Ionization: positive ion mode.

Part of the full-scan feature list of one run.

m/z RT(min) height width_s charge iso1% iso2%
131.973 7.25 7.1e0 7 - - -
111.985 7.26 2.8e1 5 - - -
111.518 7.26 8.1e0 4 - - -
186.959 7.28 5.3e1 10 - - -
115.966 7.28 2.2e1 18 - - -
467.284 7.28 1.1e1 4 - - -
303.888 7.28 9.1e0 3 - - -
112.960 7.31 1.4e1 4 - - -
137.986 7.31 8.8e0 4 - - -
165.989 7.31 8.1e0 5 - - -
147.969 7.31 6.7e0 8 - - -
139.982 7.31 1.5e1 3 - - -
140.994 7.32 9.1e0 4 - - -
313.277 7.32 7.1e0 6 - - -
110.019 7.33 2.9e1 23 - - -
171.998 7.33 1.4e1 7 - - -
156.967 7.33 1.1e1 4 - - -
201.001 7.35 1.3e1 3 - - -
100.507 7.37 2.0e1 13 - - -
169.981 7.37 1.8e1 8 - - -
303.876 7.37 9.1e0 5 - - -
111.983 7.37 2.7e1 10 - - -
100.013 7.37 8.1e0 5 - - -
114.970 7.38 1.7e1 12 - - -
201.009 7.38 1.7e1 5 - - -
117.959 7.39 1.0e1 4 - - -
139.987 7.40 1.9e1 5 - - -
158.004 7.41 1.7e1 8 - - -
159.963 7.42 1.2e1 4 - - -
182.980 7.42 2.2e1 6 - - -
125.967 7.42 6.7e0 5 - - -
100.011 7.45 9.9e0 5 - - -
111.521 7.47 1.4e1 6 - - -
303.876 7.48 1.1e1 3 - - -
156.966 7.48 1.1e1 5 - - -
159.968 7.48 1.4e1 4 - - -
171.990 7.49 2.0e1 5 - - -
158.001 7.49 1.4e1 6 - - -
258.891 7.49 1.3e1 6 - - -
149.951 7.49 9.1e0 6 - - -
186.959 7.52 4.9e1 5 - - -
138.985 7.52 7.4e0 4 - - -
165.129 7.53 4.5e1 4 - - -
114.969 7.53 1.9e1 8 - - -
201.011 7.53 1.7e1 5 - - -
117.963 7.56 8.1e0 4 - - -
100.506 7.57 1.8e1 6 - - -
195.590 7.57 7.1e0 5 - - -
159.964 7.58 1.4e1 5 - - -
145.933 7.58 1.3e1 3 - - -
449.265 7.58 1.1e1 4 - - -
111.521 7.59 1.4e1 8 - - -
137.990 7.59 8.8e0 4 - - -
167.149 7.59 1.6e1 6 - - -
157.998 7.59 1.5e1 8 - - -
151.115 7.59 1.3e1 4 - - -
213.152 7.60 3.3e1 5 - - -
159.119 7.60 2.9e1 6 - - -
696.389 7.60 1.0e1 3 - - -
376.305 7.61 3.6e1 4 - - -
133.104 7.61 2.3e1 5 - - -
348.276 7.61 2.0e1 5 - - -
125.096 7.61 6.2e0 5 - - -
130.006 7.62 7.1e0 4 - - -
112.515 7.62 7.1e0 6 - - -
303.891 7.64 1.3e1 3 - - -
112.515 7.64 7.1e0 6 - - -
182.981 7.64 2.2e1 9 - - -
102.093 7.64 2.1e1 29 - - -
159.974 7.65 1.2e1 6 - - -
186.961 7.66 4.2e1 7 - - -
111.983 7.66 2.3e1 6 - - -
145.928 7.66 1.2e1 7 - - -
268.079 7.68 2.5e1 5 - - -
105.067 7.68 1.1e1 6 - - -
114.970 7.68 1.1e1 7 - - -
121.108 7.68 9.4e0 5 - - -
135.120 7.69 1.6e1 4 - - -
280.104 7.70 1.6e1 6 - - -
169.979 7.70 1.6e1 6 - - -
180.149 7.70 2.9e1 5 - - -
201.009 7.70 1.6e1 4 - - -
270.082 7.70 1.6e1 4 - - -
185.984 7.70 1.1e1 3 - - -
273.089 7.71 2.4e1 3 - - -
137.133 7.71 2.4e1 3 1 13 -
119.085 7.71 2.0e1 6 - - -
121.101 7.72 1.0e1 5 - - -
155.001 7.74 2.7e1 7 - - -
467.295 7.74 1.5e1 4 - - -
201.004 7.76 1.2e1 4 - - -
139.990 7.78 2.1e1 4 - - -
169.984 7.80 1.9e1 4 - - -
130.007 7.80 7.1e0 4 - - -
145.937 7.81 1.6e1 6 - - -
113.014 7.81 1.1e1 6 - - -
241.883 7.81 2.2e1 5 - - -
144.990 7.81 7.1e0 4 - - -
112.955 7.82 1.2e1 4 - - -
142.970 7.82 1.1e1 3 - - -
110.018 7.83 3.5e1 18 - - -
156.972 7.83 1.3e1 4 - - -
126.962 7.83 9.1e0 3 - - -
303.893 7.84 9.1e0 6 - - -
100.013 7.85 9.1e0 4 - - -
157.999 7.86 1.7e1 4 - - -
165.987 7.86 9.1e0 5 - - -
140.959 7.86 7.5e0 6 - - -
111.518 7.87 1.3e1 4 - - -
185.991 7.89 1.2e1 6 - - -
117.940 7.89 1.0e1 3 - - -
130.011 7.89 8.2e0 4 - - -
143.960 7.90 2.0e1 5 - - -
467.286 7.90 1.9e1 4 - - -
258.887 7.90 1.0e1 3 - - -
114.973 7.93 1.4e1 3 - - -
154.997 7.94 2.2e1 3 - - -
115.969 7.94 2.2e1 4 - - -
111.982 7.95 2.5e1 2 - - -
449.262 7.95 1.4e1 3 - - -
201.010 7.95 1.3e1 3 - - -
169.973 7.95 1.1e1 4 - - -
241.888 7.96 2.0e1 8 - - -
114.979 7.96 1.2e1 3 - - -
100.007 7.96 8.1e0 3 - - -
126.951 7.97 7.1e0 4 - - -
113.016 7.97 8.3e0 5 - - -
111.521 7.98 1.5e1 9 - - -
552.339 7.98 9.1e0 3 - - -
112.518 7.99 9.1e0 4 - - -
102.096 8.00 1.4e1 4 - - -
169.976 8.02 2.0e1 3 - - -
449.269 8.06 1.5e1 5 - - -
467.276 8.07 2.5e1 6 - - -
143.959 8.07 2.0e1 4 - - -
102.088 8.08 1.6e1 4 - - -
485.298 8.08 1.6e1 6 - - -
113.019 8.08 8.9e0 7 - - -
159.969 8.09 1.3e1 7 - - -
117.936 8.10 8.5e0 4 - - -
111.517 8.12 1.2e1 6 - - -
158.003 8.13 1.5e1 6 - - -
112.520 8.13 8.1e0 4 - - -
139.992 8.14 1.7e1 4 - - -
467.284 8.15 2.2e1 9 1 32 -
111.986 8.16 2.7e1 12 - - -
102.092 8.16 1.9e1 3 - - -
149.029 8.16 1.0e1 3 - - -
258.882 8.17 1.6e1 3 - - -
186.960 8.18 5.4e1 12 - - -
139.956 8.19 6.5e0 3 - - -
114.972 8.19 1.0e1 5 - - -
142.966 8.20 1.1e1 6 - - -
117.931 8.22 7.1e0 3 - - -
449.273 8.23 1.5e1 7 - - -
112.522 8.23 7.1e0 5 - - -
102.089 8.24 2.2e1 6 - - -
147.966 8.25 1.0e1 4 - - -
111.518 8.25 1.7e1 5 - - -
193.163 8.25 8.1e0 5 - - -
111.982 8.26 3.0e1 7 - - -
337.272 8.26 8.1e0 6 - - -
199.991 8.26 8.1e0 5 - - -
112.959 8.27 1.9e1 4 - - -
149.957 8.27 7.6e0 7 - - -
110.018 8.29 3.1e1 27 - - -
159.967 8.30 2.1e1 12 - - -
184.983 8.30 1.3e1 5 - - -
228.196 8.30 3.1e1 4 - - -
158.006 8.30 1.6e1 4 - - -
485.288 8.33 1.2e1 6 - - -
113.014 8.34 9.1e0 6 - - -
241.887 8.35 2.1e1 8 - - -
110.522 8.35 7.1e0 5 - - -
115.968 8.36 2.8e1 8 - - -
111.522 8.36 1.5e1 5 - - -
114.969 8.36 1.0e1 2 - - -
100.019 8.36 7.1e0 3 - - -
115.964 8.37 2.6e1 4 - - -
184.989 8.37 1.5e1 7 - - -
139.987 8.39 2.5e1 10 - - -
140.993 8.39 8.8e0 4 - - -
155.001 8.40 3.3e1 8 - - -
102.096 8.41 1.7e1 4 - - -
159.963 8.41 1.6e1 5 - - -
110.516 8.41 7.1e0 4 - - -
114.974 8.41 1.6e1 10 - - -
199.997 8.42 7.1e0 4 - - -
112.962 8.43 2.0e1 9 - - -
182.983 8.45 2.4e1 5 - - -
113.013 8.45 1.2e1 5 - - -
467.282 8.47 1.9e1 3 - - -
485.302 8.48 1.2e1 4 - - -
154.996 8.49 2.7e1 4 - - -
143.960 8.49 1.7e1 3 - - -
186.960 8.51 4.9e1 3 - - -
258.892 8.52 1.8e1 5 - - -
102.090 8.53 2.1e1 11 - - -
111.983 8.54 2.6e1 17 - - -
165.982 8.54 6.4e0 5 - - -
